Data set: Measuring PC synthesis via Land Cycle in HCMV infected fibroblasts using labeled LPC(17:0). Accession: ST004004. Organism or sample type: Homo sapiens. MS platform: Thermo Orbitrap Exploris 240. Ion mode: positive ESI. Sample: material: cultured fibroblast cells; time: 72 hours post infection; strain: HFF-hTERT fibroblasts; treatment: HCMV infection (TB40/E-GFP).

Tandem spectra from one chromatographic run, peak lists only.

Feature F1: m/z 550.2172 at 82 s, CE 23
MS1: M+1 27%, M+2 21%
Strong (above 25% of base peak):
157.185, 238.877, 241.862, 383.738

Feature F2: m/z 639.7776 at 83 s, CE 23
Strong (above 25% of base peak):
79.942, 114.846, 132.157, 202.025, 216.960, 291.077, 382.713, 455.022, 459.955

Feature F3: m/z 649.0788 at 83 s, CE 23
Strong (above 25% of base peak):
68.758, 71.842, 89.695, 102.418, 254.705, 280.834

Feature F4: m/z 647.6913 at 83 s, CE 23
Strong (above 25% of base peak):
251.040, 375.841, 407.262, 409.438, 481.046, 583.852, 601.306

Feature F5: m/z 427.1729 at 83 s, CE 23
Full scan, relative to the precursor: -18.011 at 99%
Strong (above 25% of base peak):
74.620, 170.568, 255.231, 292.982, 427.172
Weak (below 25%):
63.425, 290.607

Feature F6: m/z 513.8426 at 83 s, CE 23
Strong (above 25% of base peak):
59.552, 62.835, 69.174, 72.164, 73.762, 77.198, 82.194, 85.345, 85.845, 95.151, 98.827, 115.610, 136.542, 142.198, 163.136, 184.431, 253.253, 259.734

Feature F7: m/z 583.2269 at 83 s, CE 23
Strong (above 25% of base peak):
61.760, 65.270, 79.879, 84.335, 92.852, 93.717, 96.363, 102.589, 106.412, 147.575, 156.690, 185.771, 238.922, 580.869

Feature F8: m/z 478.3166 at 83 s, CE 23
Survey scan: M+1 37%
Strong (above 25% of base peak):
50.999, 65.111, 76.653, 82.130, 133.255, 266.471, 270.512

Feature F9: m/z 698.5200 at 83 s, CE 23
Strong (above 25% of base peak):
202.089, 221.084, 225.043, 239.095, 295.103, 369.123
Weak (below 25%):
173.900, 313.115, 686.969

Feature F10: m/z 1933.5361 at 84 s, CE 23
Strong (above 25% of base peak):
172.365, 202.089, 328.978, 364.290, 822.089

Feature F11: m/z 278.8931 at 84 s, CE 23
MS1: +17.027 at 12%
Strong (above 25% of base peak):
56.620, 59.248, 59.536, 80.396, 80.948, 94.431, 110.291, 119.168, 130.706, 161.286, 180.724, 213.341

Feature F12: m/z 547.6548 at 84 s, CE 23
Strong (above 25% of base peak):
194.245, 202.118, 206.837, 227.136, 287.806, 336.967, 512.311

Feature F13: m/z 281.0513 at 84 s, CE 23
Strong (above 25% of base peak):
50.995, 96.002, 193.175, 253.752, 281.051

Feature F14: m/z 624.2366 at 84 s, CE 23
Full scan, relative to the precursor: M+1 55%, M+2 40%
Strong (above 25% of base peak):
176.980, 201.069, 319.235, 342.162

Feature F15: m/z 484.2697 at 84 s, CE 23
Strong (above 25% of base peak):
117.901, 153.993, 223.739, 235.932, 263.005, 289.172, 308.763, 322.999, 337.988, 484.273

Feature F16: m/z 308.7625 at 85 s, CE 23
Strong (above 25% of base peak):
80.948
Weak (below 25%):
65.392, 72.797, 82.945, 85.109, 87.173, 90.367, 108.402, 184.649, 291.441

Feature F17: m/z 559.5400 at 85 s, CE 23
Strong (above 25% of base peak):
133.053, 163.911, 195.967, 224.084, 296.144, 315.180

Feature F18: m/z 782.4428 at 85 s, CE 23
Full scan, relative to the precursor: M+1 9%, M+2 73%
Strong (above 25% of base peak):
256.820, 372.738, 374.735, 430.697, 432.694, 434.691, 488.655, 490.652, 546.615, 548.611, 550.607, 606.568
Weak (below 25%):
254.823, 258.817, 314.780, 428.702, 608.566, 666.524

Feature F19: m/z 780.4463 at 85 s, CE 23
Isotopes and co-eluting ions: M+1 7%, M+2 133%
Strong (above 25% of base peak):
372.738, 428.700, 430.697, 432.694, 488.655, 490.652, 546.614, 548.611, 606.569
Weak (below 25%):
196.866, 254.823, 256.821, 312.783, 314.779, 370.741, 374.735, 486.660, 604.572

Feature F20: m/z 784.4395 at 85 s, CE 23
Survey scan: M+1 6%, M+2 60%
Strong (above 25% of base peak):
374.735, 430.697, 432.694, 434.690, 490.652, 548.610, 550.608, 608.568
Weak (below 25%):
256.821, 258.818, 314.779, 316.776, 372.738, 376.733, 488.655, 552.606, 606.570, 610.563

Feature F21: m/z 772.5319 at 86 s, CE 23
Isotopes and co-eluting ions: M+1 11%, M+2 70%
Strong (above 25% of base peak):
92.127, 187.024, 342.107, 369.120, 405.313, 422.686, 492.465, 514.224, 581.223, 602.059

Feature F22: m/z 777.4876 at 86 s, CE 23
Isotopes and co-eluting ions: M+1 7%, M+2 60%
Strong (above 25% of base peak):
181.195, 196.866, 223.883, 254.825, 370.742, 428.700, 430.697, 486.659, 488.655, 546.615, 604.572
Weak (below 25%):
97.883, 98.961, 178.908

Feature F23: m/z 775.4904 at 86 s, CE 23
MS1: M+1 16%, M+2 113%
Strong (above 25% of base peak):
253.084, 306.883, 424.680, 428.702, 433.300, 486.659, 503.970, 541.146

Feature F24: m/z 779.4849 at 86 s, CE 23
Strong (above 25% of base peak):
198.862, 312.782, 370.742, 372.740, 428.701, 430.697, 432.694, 488.656, 490.653, 546.614, 548.612, 606.570
Weak (below 25%):
138.907, 254.824, 256.822, 314.779, 374.737, 604.571

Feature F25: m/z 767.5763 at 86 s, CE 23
Strong (above 25% of base peak):
121.892, 143.042, 549.601, 678.201

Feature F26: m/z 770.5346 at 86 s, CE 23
Strong (above 25% of base peak):
99.890, 119.006, 120.875, 187.824, 367.686, 460.283, 526.065, 588.982, 704.954

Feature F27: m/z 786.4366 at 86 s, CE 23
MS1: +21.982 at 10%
Strong (above 25% of base peak):
258.817, 374.735, 432.693, 434.690, 436.688, 490.651, 550.608, 552.604, 610.565
Weak (below 25%):
256.820, 316.777, 372.739, 376.732, 430.696, 548.612, 608.567, 612.562, 668.526

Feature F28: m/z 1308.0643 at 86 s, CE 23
Strong (above 25% of base peak):
780.445, 782.442, 784.439
Weak (below 25%):
778.448, 786.435, 956.318, 958.315, 960.317

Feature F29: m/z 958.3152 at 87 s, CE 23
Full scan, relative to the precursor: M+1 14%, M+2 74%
Strong (above 25% of base peak):
430.698, 432.695, 488.656, 490.652, 546.613, 548.611, 550.608, 606.569, 608.569, 664.528, 666.525, 668.521, 724.483, 782.442, 784.437
Weak (below 25%):
256.821, 434.691, 722.488

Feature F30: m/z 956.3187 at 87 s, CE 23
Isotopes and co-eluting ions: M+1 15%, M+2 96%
Strong (above 25% of base peak):
430.697, 432.695, 488.655, 490.651, 546.615, 548.611, 550.608, 604.573, 606.570, 608.565, 662.530, 664.527, 666.523, 780.445, 782.440
Weak (below 25%):
256.821, 722.486, 724.484

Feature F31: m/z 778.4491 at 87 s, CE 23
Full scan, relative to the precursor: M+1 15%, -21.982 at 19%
Strong (above 25% of base peak):
254.824, 372.738, 428.700, 430.697, 486.658, 488.655, 544.616, 546.613, 604.573
Weak (below 25%):
196.866, 198.863, 256.821, 312.783, 314.780, 370.741, 602.575, 662.530

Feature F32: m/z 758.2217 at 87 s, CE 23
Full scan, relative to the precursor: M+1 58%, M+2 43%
Strong (above 25% of base peak):
281.052, 299.062, 355.070, 359.028, 415.037, 429.088, 503.107
Weak (below 25%):
85.072, 149.045, 167.056, 221.084, 225.044, 239.096, 295.104, 299.084, 341.018, 369.123, 566.028

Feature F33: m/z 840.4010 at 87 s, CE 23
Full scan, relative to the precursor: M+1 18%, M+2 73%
Strong (above 25% of base peak):
196.865, 198.862, 202.089, 254.824, 256.822, 430.699, 432.692, 488.657, 490.652, 492.651, 546.612, 548.611, 550.609, 606.572, 778.453, 780.447, 782.440, 784.440

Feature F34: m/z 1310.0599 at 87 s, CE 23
Strong (above 25% of base peak):
780.445, 782.441, 784.439, 786.436
Weak (below 25%):
666.525, 668.522, 778.449, 788.432, 956.318, 958.315, 960.311

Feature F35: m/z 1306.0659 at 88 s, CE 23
Strong (above 25% of base peak):
778.448, 780.445, 782.442, 784.440
Weak (below 25%):
664.530, 776.452, 786.437, 954.321, 956.317, 958.311, 1014.276

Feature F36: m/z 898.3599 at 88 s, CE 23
Strong (above 25% of base peak):
430.696, 432.695, 488.656, 490.652, 546.615, 548.610, 550.607, 606.568, 780.447, 782.442
Weak (below 25%):
138.907, 220.064, 428.700, 608.564, 664.527, 666.522, 778.455, 784.436

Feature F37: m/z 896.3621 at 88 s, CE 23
Strong (above 25% of base peak):
202.089, 428.700, 430.698, 432.695, 488.657, 546.614, 548.610, 604.572, 606.567, 780.444
Weak (below 25%):
117.886, 254.824, 256.820, 316.775, 544.618, 662.531, 668.228, 834.310

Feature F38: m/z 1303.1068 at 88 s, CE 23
Strong (above 25% of base peak):
778.446, 780.444, 782.441, 784.438
Weak (below 25%):
196.865, 345.943, 666.523, 776.454, 780.529, 786.437, 788.431, 952.311, 954.318, 956.316, 958.318, 960.307, 1018.281, 1030.526

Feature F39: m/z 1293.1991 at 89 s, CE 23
Strong (above 25% of base peak):
778.449, 780.444, 782.442, 784.440
Weak (below 25%):
203.146, 230.938, 247.206, 359.423, 505.774, 666.533, 786.444, 790.419, 954.335, 956.322, 958.316, 1014.276, 1016.276, 1018.261

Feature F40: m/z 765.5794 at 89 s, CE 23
Strong (above 25% of base peak):
142.094, 158.808, 162.981, 176.109, 178.806, 281.913, 406.320

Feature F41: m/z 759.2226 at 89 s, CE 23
Strong (above 25% of base peak):
281.052, 299.062, 300.062, 356.070, 359.030, 415.038, 416.038, 429.089, 430.090, 504.108
Weak (below 25%):
175.838, 221.084, 239.096, 342.017, 355.070, 360.029, 453.285, 503.107

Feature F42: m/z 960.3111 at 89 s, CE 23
Strong (above 25% of base peak):
432.694, 434.691, 548.610, 550.608, 552.605, 606.571, 608.564, 610.564, 666.526, 668.524, 726.485, 782.442, 784.439, 786.437
Weak (below 25%):
490.651, 546.614, 664.528, 670.520

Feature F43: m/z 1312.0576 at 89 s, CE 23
Strong (above 25% of base peak):
782.441, 784.439, 786.436, 788.433
Weak (below 25%):
668.523, 780.444, 958.311, 960.310, 962.307, 1018.271

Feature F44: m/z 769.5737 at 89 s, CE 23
Strong (above 25% of base peak):
85.905, 178.155, 222.793, 228.947, 271.066, 311.773, 351.090, 479.090, 487.338, 491.684, 505.131

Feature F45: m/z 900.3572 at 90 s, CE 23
Strong (above 25% of base peak):
256.822, 430.697, 432.694, 434.692, 490.653, 546.616, 548.609, 550.607, 606.569, 608.570, 666.523, 782.445, 784.442
Weak (below 25%):
258.819, 374.736, 387.141, 579.390, 855.971

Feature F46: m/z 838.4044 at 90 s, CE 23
Strong (above 25% of base peak):
203.085, 254.825, 428.701, 430.697, 432.690, 488.655, 518.065, 544.618, 546.615, 548.610, 592.792, 664.527, 778.448, 780.446, 782.444
Weak (below 25%):
93.987, 198.863, 327.003

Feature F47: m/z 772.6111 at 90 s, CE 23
Strong (above 25% of base peak):
83.065, 189.833, 239.095, 295.106, 321.166, 330.954, 498.819

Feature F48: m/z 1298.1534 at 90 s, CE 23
Strong (above 25% of base peak):
778.449, 780.445, 782.441, 784.441, 786.438, 956.318, 958.315
Weak (below 25%):
138.906, 294.168, 338.978, 374.379, 436.478, 776.450, 788.432, 960.313, 1016.285

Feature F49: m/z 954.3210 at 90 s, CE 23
Strong (above 25% of base peak):
430.696, 488.657, 490.652, 546.615, 548.612, 604.567, 606.571, 662.530, 664.528, 780.446
Weak (below 25%):
256.822, 428.700, 486.658, 544.617, 602.579, 720.492, 722.486, 778.450

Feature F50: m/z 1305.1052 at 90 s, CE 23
Strong (above 25% of base peak):
778.449, 780.446, 782.442, 784.438, 786.434
Weak (below 25%):
662.532, 664.532, 666.526, 780.531, 784.522, 954.311, 956.321, 958.319, 960.314

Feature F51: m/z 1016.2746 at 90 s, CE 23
Strong (above 25% of base peak):
490.653, 548.610, 550.607, 608.567, 664.526, 666.524, 780.445, 782.442, 784.440
Weak (below 25%):
430.697, 432.694, 506.801, 546.612, 604.574, 606.569, 668.523, 722.484, 724.480

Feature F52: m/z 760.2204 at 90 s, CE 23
Strong (above 25% of base peak):
221.085, 281.051, 299.062, 300.063, 301.059, 355.071, 359.030, 415.038, 417.036, 430.090, 431.088, 505.107
Weak (below 25%):
239.095, 282.052, 283.049, 361.029, 416.036, 503.106

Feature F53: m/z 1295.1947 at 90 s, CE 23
Strong (above 25% of base peak):
778.451, 780.443, 782.443, 784.437, 786.437, 958.316
Weak (below 25%):
788.435, 858.167, 956.320, 960.313, 962.311, 1018.281, 1091.948

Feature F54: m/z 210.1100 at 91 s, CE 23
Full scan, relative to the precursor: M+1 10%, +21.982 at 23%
Strong (above 25% of base peak):
210.110
Weak (below 25%):
136.084

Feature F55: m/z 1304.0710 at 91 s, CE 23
Strong (above 25% of base peak):
778.448, 780.445, 782.442
Weak (below 25%):
776.450, 784.439, 786.436, 954.320, 956.313

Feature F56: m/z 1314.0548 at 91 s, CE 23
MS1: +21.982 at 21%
Strong (above 25% of base peak):
782.444, 784.440, 786.436, 788.433
Weak (below 25%):
141.153, 200.880, 202.089, 668.524, 670.516, 778.447, 780.447, 784.526, 790.431, 960.313, 962.312, 964.312

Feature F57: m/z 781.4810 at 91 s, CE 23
Strong (above 25% of base peak):
198.862, 256.821, 372.738, 430.696, 432.693, 434.690, 488.655, 490.651, 546.617, 548.609, 550.607, 608.566, 666.526
Weak (below 25%):
119.837, 229.774, 254.823, 258.818, 606.570

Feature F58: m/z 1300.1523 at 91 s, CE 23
Strong (above 25% of base peak):
776.450, 778.447, 780.445, 782.442, 784.438, 786.436, 958.313
Weak (below 25%):
198.229, 308.815, 403.192, 432.095, 694.284, 756.575, 788.432, 956.319, 958.426, 960.315, 962.316

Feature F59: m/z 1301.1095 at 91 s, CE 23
Strong (above 25% of base peak):
778.448, 780.444, 782.440, 784.437
Weak (below 25%):
191.992, 209.947, 256.821, 286.213, 405.746, 662.531, 776.448, 786.439, 788.433, 954.323, 956.320, 958.311

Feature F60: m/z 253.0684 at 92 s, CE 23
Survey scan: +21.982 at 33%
Strong (above 25% of base peak):
253.068
Weak (below 25%):
243.914

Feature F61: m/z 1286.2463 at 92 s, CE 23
Strong (above 25% of base peak):
778.453, 780.447, 782.444, 784.441, 954.327, 956.316, 958.317
Weak (below 25%):
292.326, 841.208, 1014.275, 1042.250, 1145.482

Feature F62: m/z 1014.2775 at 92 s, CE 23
Strong (above 25% of base peak):
432.694, 546.615, 548.611, 606.569, 662.530, 664.527, 666.524, 780.443, 782.443
Weak (below 25%):
430.698, 488.655, 490.653, 544.619, 550.610, 604.572, 608.567, 722.489, 724.483

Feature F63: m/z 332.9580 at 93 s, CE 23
Strong (above 25% of base peak):
332.958
Weak (below 25%):
87.967, 99.955, 108.114, 113.012, 226.271, 272.081, 276.987, 291.001, 318.942

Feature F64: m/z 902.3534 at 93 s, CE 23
Strong (above 25% of base peak):
251.856, 432.693, 434.691, 499.049, 548.614, 550.607, 552.606, 608.569, 610.566, 641.048, 661.355, 668.521, 732.646, 734.482, 784.435, 791.497, 818.724

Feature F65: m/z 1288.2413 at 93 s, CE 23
Strong (above 25% of base peak):
778.448, 780.446, 782.442, 784.440, 956.318, 958.318, 960.316
Weak (below 25%):
176.923, 231.155, 317.300, 378.298, 549.509, 655.944, 776.453, 954.323, 964.305, 1024.779, 1139.926

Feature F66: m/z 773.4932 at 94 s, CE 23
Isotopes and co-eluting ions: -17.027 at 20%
Strong (above 25% of base peak):
92.899, 113.971, 189.135, 762.230

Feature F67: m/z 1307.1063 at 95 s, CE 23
Strong (above 25% of base peak):
780.445, 782.441, 784.438, 786.436
Weak (below 25%):
144.037, 199.203, 228.026, 666.527, 778.451, 784.524, 788.432, 956.322, 958.314, 960.314, 962.305, 1000.875

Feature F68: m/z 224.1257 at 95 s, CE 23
Strong (above 25% of base peak):
224.126
Weak (below 25%):
66.975, 70.006, 72.074, 112.853, 117.920, 145.853

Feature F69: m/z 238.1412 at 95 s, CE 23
Strong (above 25% of base peak):
238.141
Weak (below 25%):
119.131, 132.895, 183.018

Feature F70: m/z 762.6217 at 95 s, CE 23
Strong (above 25% of base peak):
203.086
Weak (below 25%):
259.819, 261.268, 299.063, 357.069, 431.089, 516.795

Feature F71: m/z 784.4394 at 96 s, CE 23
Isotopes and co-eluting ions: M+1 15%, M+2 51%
Strong (above 25% of base peak):
256.821, 374.735, 430.696, 432.694, 434.691, 490.652, 548.611, 550.607, 608.565
Weak (below 25%):
258.817, 314.779, 316.777, 372.738, 376.732, 488.655, 552.604, 606.569, 610.566

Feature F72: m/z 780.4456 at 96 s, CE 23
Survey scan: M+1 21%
Strong (above 25% of base peak):
372.738, 428.700, 430.696, 432.693, 488.654, 490.652, 546.613, 548.610, 606.569
Weak (below 25%):
254.823, 256.821, 312.783, 314.780, 370.741, 374.735, 486.658, 604.570, 664.528

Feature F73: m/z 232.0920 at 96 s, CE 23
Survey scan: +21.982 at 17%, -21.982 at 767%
Strong (above 25% of base peak):
232.092
Weak (below 25%):
62.982, 158.053, 174.118, 184.842, 217.019, 218.019

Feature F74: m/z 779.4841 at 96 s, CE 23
Strong (above 25% of base peak):
202.066, 254.825, 314.779, 370.743, 372.739, 428.700, 430.695, 432.694, 486.659, 488.656, 490.653, 546.615, 548.611, 606.569
Weak (below 25%):
188.205, 509.963, 544.614, 651.191
